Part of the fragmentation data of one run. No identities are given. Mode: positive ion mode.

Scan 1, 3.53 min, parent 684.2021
{166.9150, 9}
{221.1470, 23}
{224.9250, 6}
{238.9411, 24}
{285.0570, 12}
{299.1940, 5}
{313.7190, 13}
{335.0660, 9}
{340.8251, 25}
{354.3220, 8}
{355.0810, 42}
{358.9830, 39}
{400.8500, 11}
{429.1260, 100}
{539.4020, 8}
{569.3660, 24}
{667.5940, 12}

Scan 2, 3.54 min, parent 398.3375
{129.0721, 10}
{216.8420, 5}
{255.1330, 42}
{273.1311, 17}
{284.9051, 4}
{330.9030, 6}
{340.9880, 4}
{354.3011, 100}
{354.8741, 16}
{355.4250, 18}
{381.0261, 8}
{382.1770, 8}

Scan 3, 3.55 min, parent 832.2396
{89.0290, 12}
{105.0480, 9}
{120.9990, 6}
{149.0420, 9}
{191.1010, 5}
{221.0050, 22}
{226.8650, 12}
{281.2361, 7}
{284.8141, 24}
{295.2710, 12}
{299.0750, 40}
{301.7630, 8}
{319.3920, 10}
{355.0690, 100}
{363.9760, 6}
{415.1390, 18}
{429.0970, 15}
{474.9230, 7}
{488.8851, 16}
{491.7980, 9}
{574.5591, 15}
{626.8450, 13}

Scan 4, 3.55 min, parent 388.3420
{71.0790, 9}
{81.0060, 5}
{88.9360, 9}
{101.0040, 10}
{111.0530, 26}
{115.0900, 7}
{129.0480, 100}
{133.0750, 12}
{146.9810, 46}
{184.7740, 4}
{259.0470, 5}
{327.3750, 5}
{359.0160, 4}
{370.6790, 11}
{371.2440, 23}

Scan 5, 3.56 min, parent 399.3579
{89.1070, 15}
{120.8880, 11}
{147.0570, 6}
{183.0131, 8}
{271.1320, 100}
{293.2730, 9}
{298.8910, 6}
{311.2480, 6}
{327.1240, 5}
{332.8460, 5}
{337.3600, 5}
{354.1820, 4}
{355.2420, 16}
{358.9350, 5}
{365.0370, 5}
{383.3430, 31}

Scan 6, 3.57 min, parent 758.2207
{249.0290, 12}
{265.0461, 8}
{281.0850, 100}
{298.9060, 9}
{324.9610, 17}
{341.0150, 27}
{355.0110, 6}
{355.3430, 8}
{362.8070, 5}
{415.0161, 31}
{429.0490, 44}
{503.1241, 77}
{503.7640, 10}
{549.1511, 9}
{621.8561, 15}
{622.3470, 6}
{634.5041, 11}
{689.5731, 13}
{689.9410, 14}
{690.7660, 12}
{698.0201, 7}
{727.9410, 6}

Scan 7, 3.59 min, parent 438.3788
{88.9950, 23}
{133.0760, 23}
{195.2000, 4}
{220.8990, 6}
{227.1760, 16}
{239.0821, 100}
{306.1601, 7}
{307.0330, 5}
{312.1780, 5}
{348.2780, 4}
{370.9680, 6}
{421.2910, 12}
{422.3310, 4}

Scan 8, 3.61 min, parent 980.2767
{133.0580, 7}
{149.0221, 15}
{220.8790, 16}
{221.2421, 19}
{225.1991, 9}
{226.9320, 7}
{239.0590, 6}
{281.2080, 18}
{285.0190, 16}
{295.1360, 10}
{298.3321, 11}
{298.9400, 73}
{340.7940, 15}
{355.0981, 100}
{357.3461, 13}
{358.7861, 33}
{400.9561, 16}
{414.8870, 24}
{429.0700, 52}
{503.6680, 7}
{506.8760, 7}
{571.9660, 8}

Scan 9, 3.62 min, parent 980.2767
{280.9151, 30}
{281.2380, 28}
{324.8490, 11}
{327.0871, 12}
{341.0140, 97}
{355.0180, 69}
{369.1010, 14}
{413.0211, 11}
{415.0890, 23}
{428.4190, 10}
{429.0620, 100}
{489.1940, 17}
{503.1130, 90}
{606.7080, 13}
{752.7780, 11}
{843.6500, 32}
{844.7200, 14}
{934.6310, 11}
{936.4640, 12}
{956.9220, 12}
{957.6660, 19}
{963.7710, 12}

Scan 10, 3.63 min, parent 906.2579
{221.2490, 26}
{225.0651, 23}
{239.1580, 17}
{281.1421, 15}
{288.9990, 11}
{299.0240, 39}
{299.9240, 7}
{311.2060, 6}
{341.0210, 26}
{345.0650, 8}
{355.0651, 100}
{359.1180, 58}
{373.0800, 7}
{400.9360, 6}
{415.0941, 7}
{429.0970, 47}
{429.8060, 17}
{517.1000, 9}
{551.0450, 6}
{591.8270, 6}
{639.0291, 13}
{848.3561, 6}

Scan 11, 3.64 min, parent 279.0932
{58.9840, 6}
{97.0780, 6}
{131.0660, 4}
{149.0160, 65}
{159.0690, 6}
{160.0030, 7}
{164.8400, 24}
{167.0940, 19}
{187.2380, 8}
{196.0930, 6}
{213.9551, 8}
{219.0100, 40}
{223.0730, 100}
{232.8650, 6}
{238.1470, 6}
{246.9240, 8}
{251.1500, 64}
{261.1120, 8}

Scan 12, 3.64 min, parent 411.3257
{68.9770, 45}
{82.9820, 48}
{90.8700, 24}
{131.0831, 30}
{148.8741, 61}
{155.0930, 36}
{159.1711, 26}
{173.0470, 34}
{185.1391, 59}
{189.2330, 22}
{201.0680, 21}
{205.1080, 26}
{217.1561, 28}
{224.9550, 24}
{239.2931, 24}
{241.1380, 35}
{283.3430, 59}
{313.0871, 46}
{364.9120, 32}
{365.2410, 81}
{380.1470, 23}
{393.2120, 100}

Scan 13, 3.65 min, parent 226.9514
{84.9630, 15}
{91.0041, 100}
{126.0080, 11}
{158.9101, 11}

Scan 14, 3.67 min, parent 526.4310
{132.9310, 87}
{134.1350, 23}
{149.0990, 25}
{155.1240, 29}
{198.9280, 26}
{221.1130, 20}
{254.8650, 100}
{270.9870, 42}
{304.7561, 25}
{323.2190, 19}
{327.1470, 20}
{340.8460, 10}
{356.0510, 24}
{396.6950, 24}
{400.0100, 23}
{412.4800, 24}
{412.9170, 49}
{455.4850, 23}
{477.8820, 20}
{490.8770, 19}
{512.0600, 17}

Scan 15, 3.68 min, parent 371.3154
{71.0760, 19}
{101.0751, 43}
{110.9890, 54}
{129.1010, 100}
{146.9701, 62}
{169.0221, 4}
{228.1701, 5}
{241.1440, 8}
{268.2320, 7}
{269.7601, 4}
{284.7590, 6}
{355.2161, 8}

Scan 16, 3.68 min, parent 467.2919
{68.9800, 32}
{133.1660, 61}
{202.0450, 62}
{248.7490, 38}
{427.7080, 51}
{450.2260, 46}
{458.7751, 100}

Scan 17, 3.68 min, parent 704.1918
{222.8350, 36}
{223.1540, 21}
{224.8420, 9}
{226.9931, 11}
{278.8421, 7}
{281.1691, 26}
{284.9581, 32}
{355.0620, 100}
{356.9501, 8}
{371.1311, 20}
{371.8451, 8}
{372.8460, 8}
{406.0680, 8}
{414.8600, 6}
{429.1850, 44}
{442.9800, 8}
{444.9380, 6}
{445.3150, 14}
{446.3580, 9}
{504.4030, 9}
{534.1870, 7}
{568.5790, 8}

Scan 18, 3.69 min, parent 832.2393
{122.8820, 6}
{133.0160, 7}
{166.8630, 13}
{220.9290, 8}
{221.2320, 8}
{224.8480, 5}
{238.9721, 16}
{288.9471, 11}
{298.9810, 31}
{326.2870, 8}
{341.0781, 11}
{355.0330, 100}
{355.8770, 10}
{359.3880, 5}
{415.0490, 18}
{429.0680, 9}
{442.3551, 9}
{514.7760, 11}
{536.9350, 13}
{543.5880, 10}
{650.6460, 9}

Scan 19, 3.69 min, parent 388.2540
{71.0930, 13}
{89.0201, 20}
{101.0240, 20}
{111.0570, 19}
{129.0970, 100}
{133.0060, 8}
{147.0460, 74}
{176.9680, 14}
{241.1080, 7}
{252.7640, 5}
{253.1010, 6}
{259.1941, 46}
{371.0360, 33}
{371.3460, 6}

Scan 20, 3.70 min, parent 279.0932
{80.9610, 32}
{86.9220, 9}
{147.0500, 7}
{149.0411, 87}
{164.9460, 29}
{166.9931, 35}
{186.0790, 9}
{194.9570, 23}
{201.0800, 37}
{205.0500, 39}
{215.0350, 9}
{219.0311, 46}
{222.7530, 12}
{223.2270, 74}
{251.0890, 100}
{261.1960, 15}

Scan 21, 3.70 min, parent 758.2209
{248.8280, 12}
{265.0030, 12}
{281.0421, 100}
{298.8681, 6}
{325.3330, 6}
{325.7561, 5}
{340.8820, 30}
{355.1630, 8}
{369.1030, 5}
{415.0611, 13}
{428.4540, 4}
{429.0640, 43}
{503.1730, 87}
{573.3240, 5}
{621.6531, 12}
{622.8221, 6}
{672.6460, 5}
{673.6930, 6}
{690.0131, 11}
{690.6110, 8}
{690.9630, 8}
{740.4680, 5}

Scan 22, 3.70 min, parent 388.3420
{71.0720, 18}
{89.1140, 49}
{101.0861, 12}
{111.0690, 22}
{129.0291, 100}
{133.1070, 31}
{146.9820, 74}
{147.8951, 7}
{177.0591, 14}
{184.8180, 4}
{221.1470, 10}
{225.1880, 5}
{226.8321, 6}
{255.2941, 5}
{283.1451, 11}
{290.9550, 5}
{306.7250, 8}
{328.8140, 5}
{353.2881, 5}
{368.3360, 5}
{370.2890, 5}
{371.2630, 68}

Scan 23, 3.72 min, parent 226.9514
{84.9961, 13}
{91.0510, 100}
{125.9601, 10}
{143.9950, 5}
{158.9130, 16}

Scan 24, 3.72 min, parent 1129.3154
{166.9800, 16}
{221.0600, 45}
{224.9680, 32}
{226.7870, 19}
{238.9430, 10}
{283.0981, 10}
{295.1330, 11}
{299.2490, 21}
{300.2740, 10}
{341.0780, 31}
{355.0021, 100}
{357.0220, 17}
{358.3891, 16}
{359.0610, 21}
{361.1350, 10}
{429.1310, 10}
{430.0440, 14}
{430.8560, 16}
{431.4570, 11}
{489.1930, 13}
{635.7491, 11}
{744.2440, 16}

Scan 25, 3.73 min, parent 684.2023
{87.0660, 9}
{220.9921, 15}
{224.9340, 10}
{238.9760, 10}
{285.0060, 25}
{289.0171, 13}
{340.9141, 29}
{352.8170, 9}
{354.7930, 16}
{359.0230, 63}
{359.3970, 21}
{360.2850, 8}
{364.8770, 7}
{372.7940, 16}
{395.2860, 6}
{397.2971, 8}
{400.9900, 8}
{419.0950, 8}
{429.1011, 100}
{429.4600, 12}
{429.9460, 8}
{569.4180, 65}

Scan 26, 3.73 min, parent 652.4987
{81.0790, 5}
{145.0931, 11}
{232.8120, 5}
{283.2200, 14}
{309.3010, 100}
{311.6720, 7}
{335.3400, 9}
{353.0560, 6}
{430.8760, 4}
{433.9630, 5}
{498.5571, 11}
{635.3990, 14}

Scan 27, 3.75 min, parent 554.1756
{91.0540, 10}
{131.0411, 5}
{158.8220, 9}
{167.1020, 11}
{223.1260, 51}
{239.1200, 7}
{252.9650, 8}
{269.0570, 8}
{281.1520, 7}
{283.2710, 10}
{284.8081, 14}
{289.1520, 8}
{299.1550, 34}
{341.9480, 8}
{355.0630, 100}
{359.0100, 23}
{370.7440, 7}
{371.1360, 78}
{401.1121, 12}
{519.4650, 7}

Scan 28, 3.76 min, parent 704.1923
{281.1511, 22}
{342.9790, 14}
{354.9581, 33}
{371.1400, 100}
{405.3920, 18}
{429.0101, 59}
{431.0090, 39}
{432.0170, 40}
{446.8960, 17}
{447.2050, 13}
{463.3710, 16}
{499.9930, 16}
{561.5810, 20}
{567.8260, 27}
{568.4771, 15}
{635.5920, 59}
{636.0460, 27}
{636.4000, 26}
{657.8980, 23}
{669.4080, 25}
{687.4860, 22}
{695.2730, 19}

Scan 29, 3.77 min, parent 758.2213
{248.9710, 12}
{265.0661, 4}
{281.0240, 100}
{324.9710, 5}
{326.9521, 5}
{340.9840, 23}
{355.0781, 6}
{414.9970, 16}
{429.1540, 43}
{498.8780, 4}
{503.1610, 56}
{530.4560, 4}
{621.9680, 9}
{683.6401, 4}
{689.8521, 20}
{690.3150, 6}
{690.8940, 7}
{711.8640, 5}

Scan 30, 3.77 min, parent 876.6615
{265.0210, 9}
{357.2211, 14}
{515.3340, 20}
{546.0830, 9}
{547.2960, 10}
{604.7830, 12}
{656.7471, 12}
{672.9620, 19}
{700.2720, 12}
{725.0460, 18}
{740.7970, 41}
{801.0100, 26}
{801.9280, 20}
{808.7170, 92}
{819.4910, 11}
{830.7420, 44}
{853.5930, 25}
{853.9870, 15}
{859.1100, 22}
{859.7020, 100}
{860.2501, 20}
{868.0251, 12}

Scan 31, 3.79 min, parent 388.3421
{89.0960, 38}
{101.0041, 11}
{111.1250, 27}
{129.0871, 100}
{130.9020, 9}
{133.0651, 27}
{147.0121, 58}
{176.9440, 7}
{185.0930, 6}
{221.2760, 8}
{253.0510, 11}
{265.1570, 4}
{279.9440, 5}
{303.9420, 12}
{370.3310, 7}
{370.9471, 4}
{371.2590, 40}

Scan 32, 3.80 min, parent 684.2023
{148.9150, 9}
{167.0010, 10}
{205.1290, 9}
{220.9320, 10}
{288.8330, 9}
{295.2420, 15}
{298.8840, 13}
{341.0040, 9}
{343.0860, 12}
{343.9390, 12}
{351.2020, 8}
{355.0900, 42}
{355.4030, 19}
{358.6920, 9}
{359.1081, 54}
{384.9250, 19}
{429.1030, 100}
{430.2910, 10}
{569.4370, 63}
{570.9340, 17}
{628.9980, 8}
{667.5370, 17}

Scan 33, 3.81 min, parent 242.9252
{70.9150, 10}
{80.9761, 4}
{106.8960, 100}
{113.8770, 15}
{121.0861, 11}
{127.8830, 10}
{146.8810, 7}
{157.1050, 14}
{159.9340, 13}
{171.8700, 9}
{178.0230, 10}
{180.0911, 11}
{189.0380, 13}
{200.7691, 8}
{215.0081, 34}

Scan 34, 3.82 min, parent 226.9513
{85.0070, 22}
{91.0050, 100}
{125.9530, 15}

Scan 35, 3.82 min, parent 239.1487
{89.0700, 100}
{111.0251, 13}
{122.9910, 5}
{132.9210, 28}
{150.8830, 4}
{172.9410, 6}
{177.0520, 6}
{179.8650, 4}
{180.8140, 8}
{222.2510, 11}

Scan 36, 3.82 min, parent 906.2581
{148.9930, 21}
{205.9550, 8}
{221.1920, 11}
{280.9160, 11}
{282.0730, 8}
{285.0840, 7}
{299.2200, 7}
{341.0331, 7}
{344.1760, 11}
{355.0230, 46}
{358.8130, 20}
{359.3060, 22}
{373.3530, 10}
{414.8820, 10}
{429.1020, 100}
{430.0470, 14}
{488.9040, 9}
{499.1480, 9}
{562.9740, 7}
{634.4730, 8}
{814.0110, 16}
{817.7790, 10}

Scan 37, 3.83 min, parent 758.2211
{226.8501, 4}
{248.8330, 11}
{265.0121, 15}
{280.9840, 100}
{299.1530, 11}
{324.8940, 7}
{327.0261, 10}
{341.0341, 31}
{354.9220, 12}
{362.9230, 5}
{414.9710, 12}
{429.1070, 68}
{430.9470, 5}
{498.6780, 8}
{503.1360, 57}
{553.8020, 9}
{621.8130, 12}
{622.8550, 11}
{689.7680, 10}
{690.6390, 16}
{712.1100, 6}
{712.7500, 5}

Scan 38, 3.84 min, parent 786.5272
{514.9440, 8}
{582.8840, 5}
{650.7490, 14}
{718.8281, 23}
{739.9880, 4}
{740.9630, 6}
{752.5341, 35}
{768.5670, 100}
{769.1140, 6}
{769.6000, 4}

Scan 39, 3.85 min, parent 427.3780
{85.0111, 38}
{90.9290, 16}
{101.0700, 39}
{111.1380, 39}
{128.9950, 34}
{146.8730, 100}
{160.8540, 36}
{163.0400, 28}
{168.8670, 23}
{195.2040, 15}
{222.1950, 34}
{283.9230, 17}
{291.0860, 21}
{297.2590, 22}
{313.9400, 20}
{324.3090, 98}
{325.0500, 26}
{329.1150, 38}
{343.9761, 37}
{387.3530, 14}

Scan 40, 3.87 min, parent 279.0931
{56.9701, 28}
{58.9970, 6}
{71.0440, 9}
{80.9130, 42}
{145.0220, 11}
{149.0151, 85}
{165.0290, 22}
{167.1130, 44}
{195.1830, 100}
{195.8931, 9}
{200.9171, 48}
{203.2530, 10}
{219.0300, 41}
{223.1420, 72}
{233.1110, 12}
{250.9590, 98}

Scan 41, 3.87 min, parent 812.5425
{676.7480, 8}
{744.7120, 9}
{776.4680, 14}
{778.5891, 55}
{794.6531, 100}
{795.2220, 9}
{795.6891, 4}

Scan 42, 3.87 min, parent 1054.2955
{149.0680, 11}
{166.9670, 6}
{208.8720, 8}
{221.0950, 14}
{225.0100, 23}
{281.0090, 18}
{284.8351, 5}
{299.0750, 42}
{300.1870, 4}
{340.9561, 8}
{355.0920, 100}
{355.4260, 9}
{358.9440, 26}
{415.0460, 8}
{461.1340, 5}
{489.2280, 11}
{573.4510, 4}
{577.0710, 4}
{600.6780, 6}
{708.6750, 6}
{737.6560, 8}
{797.7320, 7}

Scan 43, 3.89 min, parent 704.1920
{88.9571, 13}
{223.0060, 24}
{224.8980, 7}
{281.0220, 8}
{288.7400, 9}
{295.7150, 17}
{296.8690, 11}
{298.9390, 7}
{299.2400, 18}
{308.7230, 7}
{317.0090, 7}
{341.1900, 9}
{344.9450, 7}
{355.0830, 100}
{355.7620, 21}
{357.0620, 11}
{371.0730, 42}
{372.2700, 19}
{385.1470, 21}
{403.7200, 11}
{502.6900, 9}
{518.9731, 17}

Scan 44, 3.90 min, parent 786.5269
{514.8940, 8}
{582.7820, 8}
{650.8680, 13}
{717.9540, 4}
{718.7430, 20}
{750.5731, 21}
{752.5190, 22}
{768.1970, 7}
{768.5530, 100}
{769.0120, 7}

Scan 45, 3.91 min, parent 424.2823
{97.0400, 25}
{220.9011, 6}
{222.0720, 10}
{237.1950, 100}
{239.1241, 6}
{265.1050, 12}
{266.1550, 29}
{288.8560, 6}
{422.0950, 8}
{422.4290, 6}

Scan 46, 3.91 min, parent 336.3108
{88.9881, 36}
{91.0200, 7}
{126.9260, 10}
{151.0420, 100}
{151.9390, 10}
{158.9081, 8}
{166.9661, 5}
{266.2030, 9}
{269.0600, 6}
{293.1010, 9}

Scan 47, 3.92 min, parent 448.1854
{72.9100, 12}
{269.0201, 6}
{284.8440, 5}
{285.2290, 17}
{355.1211, 100}
{371.1211, 48}
{371.7340, 8}
{373.1911, 4}

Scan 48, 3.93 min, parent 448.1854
{71.0201, 4}
{87.1069, 4}
{104.9819, 5}
{147.0962, 5}
{147.1032, 10}
{147.1104, 12}
{147.1172, 7}
{211.1754, 5}
{226.9511, 9}
{285.7885, 5}
{314.0979, 6}
{355.0696, 58}
{371.1010, 100}
{442.6924, 5}

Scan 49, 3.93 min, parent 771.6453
{93.0440, 42}
{95.0650, 60}
{97.0630, 35}
{107.0390, 58}
{111.1150, 14}
{113.9780, 17}
{121.1310, 48}
{123.1190, 15}
{131.0910, 35}
{135.0980, 22}
{147.0560, 25}
{149.0830, 33}
{163.1420, 52}
{173.1001, 100}
{175.1080, 41}
{191.0960, 17}
{193.2280, 19}
{209.2220, 73}
{211.1591, 21}
{227.1931, 13}
{228.1080, 62}
{244.1500, 12}

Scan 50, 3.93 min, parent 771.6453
{209.1760, 4}
{226.1950, 11}
{228.1530, 31}
{244.0700, 81}
{272.1110, 5}
{385.6840, 5}
{386.2210, 13}
{402.3550, 37}
{487.4380, 100}
{561.7480, 4}
{595.5651, 5}
{627.5330, 5}
{629.5450, 13}
{635.7700, 8}
{703.1520, 6}
{703.8621, 10}
{753.6290, 47}

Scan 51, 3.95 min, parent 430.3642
{80.9491, 11}
{90.9440, 28}
{107.1340, 7}
{123.1500, 6}
{126.8490, 6}
{131.1520, 9}
{133.0610, 8}
{158.9051, 73}
{170.1631, 5}
{173.0620, 5}
{174.9951, 20}
{180.2280, 7}
{193.1940, 11}
{200.2171, 10}
{226.9230, 100}
{227.9360, 13}
{236.7370, 4}
{288.2420, 5}
{294.9230, 5}
{316.9650, 9}
{362.7550, 14}
{363.0690, 9}

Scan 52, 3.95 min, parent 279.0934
{58.9751, 2}
{80.9890, 2}
{86.9870, 1}
{144.0900, 1}
{149.0450, 15}
{167.0520, 2}
{172.1230, 1}
{173.1090, 1}
{179.0690, 2}
{184.0660, 1}
{195.0561, 10}
{200.9880, 4}
{203.1850, 1}
{219.0171, 9}
{220.2670, 2}
{223.0150, 20}
{233.0070, 4}
{251.0510, 7}
{261.1180, 1}
{279.0901, 100}

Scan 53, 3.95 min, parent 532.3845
{89.0260, 35}
{104.9260, 13}
{133.0751, 100}
{165.1390, 9}
{173.1560, 13}
{177.1280, 8}
{221.1770, 14}
{305.0720, 9}
{321.2030, 42}
{328.6530, 38}
{359.1920, 19}
{399.3571, 16}
{403.1270, 59}
{404.1320, 21}
{417.8670, 14}
{418.2590, 75}
{452.4290, 16}
{471.2230, 17}
{486.0881, 13}
{492.1850, 8}
{515.3101, 21}
{515.6960, 66}

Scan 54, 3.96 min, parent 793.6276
{94.0070, 5}
{164.1111, 7}
{178.1580, 7}
{192.1541, 4}
{206.1310, 10}
{220.1501, 6}
{221.1440, 88}
{221.9501, 5}
{248.1760, 9}
{249.2100, 5}
{250.1680, 100}
{250.7811, 5}
{266.1501, 41}
{362.3660, 23}
{406.3870, 19}
{408.3620, 20}

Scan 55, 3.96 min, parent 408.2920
{80.9781, 100}
{93.9480, 57}
{108.0180, 16}
{122.0611, 11}
{136.1380, 13}
{150.0201, 20}
{164.0741, 22}
{178.1220, 28}
{192.0941, 18}
{206.0810, 13}
{250.1351, 75}
{266.2521, 18}

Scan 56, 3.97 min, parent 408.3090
{81.0360, 37}
{89.0741, 14}
{94.0301, 12}
{133.0580, 9}
{136.0311, 5}
{150.0530, 8}
{164.0950, 9}
{178.1110, 10}
{192.1081, 6}
{195.0880, 13}
{206.1561, 13}
{220.1781, 7}
{221.1550, 62}
{222.1100, 5}
{248.1301, 7}
{250.1691, 100}
{266.1971, 32}
{362.2840, 10}
{391.3611, 42}
{406.3380, 12}

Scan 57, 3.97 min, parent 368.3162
{81.0470, 15}
{97.0780, 8}
{98.9221, 100}
{123.0870, 9}
{147.0770, 4}
{175.1381, 14}
{193.1020, 11}
{211.1471, 8}
{228.2130, 26}
{300.8240, 4}
{350.3380, 29}
{351.2640, 11}

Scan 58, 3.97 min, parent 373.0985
{73.0861, 19}
{73.9180, 6}
{91.0441, 22}
{129.9001, 5}
{225.1100, 5}
{261.0231, 5}
{270.8280, 10}
{284.8260, 6}
{285.9630, 7}
{286.9720, 57}
{304.8690, 10}
{357.0340, 100}
{357.6620, 11}

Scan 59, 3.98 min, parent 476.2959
{74.0610, 4}
{88.9580, 19}
{90.9370, 6}
{130.9420, 6}
{135.8390, 5}
{178.0130, 7}
{206.0460, 5}
{221.1560, 43}
{250.1830, 100}
{266.2561, 21}
{288.8530, 8}
{363.0660, 7}
{406.3191, 27}
{408.2201, 8}
{410.2140, 7}
{415.4020, 5}
{428.9780, 6}
{459.2980, 29}

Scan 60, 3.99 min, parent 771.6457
{226.1910, 7}
{228.2320, 33}
{242.8560, 5}
{244.1360, 57}
{386.1080, 18}
{402.3300, 35}
{487.4330, 100}
{595.5410, 8}
{629.1040, 4}
{629.5101, 10}
{753.5441, 16}

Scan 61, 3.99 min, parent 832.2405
{89.0301, 4}
{166.8010, 10}
{183.8560, 5}
{221.0420, 13}
{223.0740, 10}
{224.9901, 14}
{269.1040, 9}
{281.0231, 17}
{284.9471, 31}
{299.0760, 13}
{341.1060, 7}
{345.7890, 8}
{355.0410, 100}
{359.0980, 13}
{364.8210, 9}
{404.9940, 12}
{414.9430, 22}
{417.8690, 5}
{419.0350, 5}
{503.0180, 15}
{577.0190, 5}
{750.4920, 9}

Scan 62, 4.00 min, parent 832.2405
{267.0590, 22}
{281.0480, 26}
{326.9191, 11}
{340.9141, 8}
{355.0471, 100}
{355.9930, 5}
{362.7660, 4}
{372.1740, 5}
{415.0920, 7}
{429.0670, 5}
{447.0300, 5}
{503.0571, 5}
{514.9551, 8}
{598.1900, 4}
{764.0010, 10}
{766.1940, 5}
{786.1750, 7}
{787.5270, 5}
{788.4380, 5}
{815.5460, 24}

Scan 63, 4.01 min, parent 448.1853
{72.8901, 9}
{159.0580, 8}
{170.9990, 32}
{174.8840, 5}
{176.1150, 5}
{199.0611, 44}
{225.9700, 7}
{243.9530, 7}
{285.1150, 11}
{316.8680, 5}
{327.0301, 6}
{343.9960, 5}
{355.0510, 100}
{371.0960, 50}
{371.6660, 14}
{373.1540, 7}
{388.1631, 6}
{431.6860, 5}

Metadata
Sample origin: Komagataella phaffii
Instrument: Orbitrap ID-X
This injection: material: yeast cells; method: reverse phase, positive mode, MSn (MS3) on Orbitrap ID-X
Data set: Komagataella phaffii lipids RP IDX
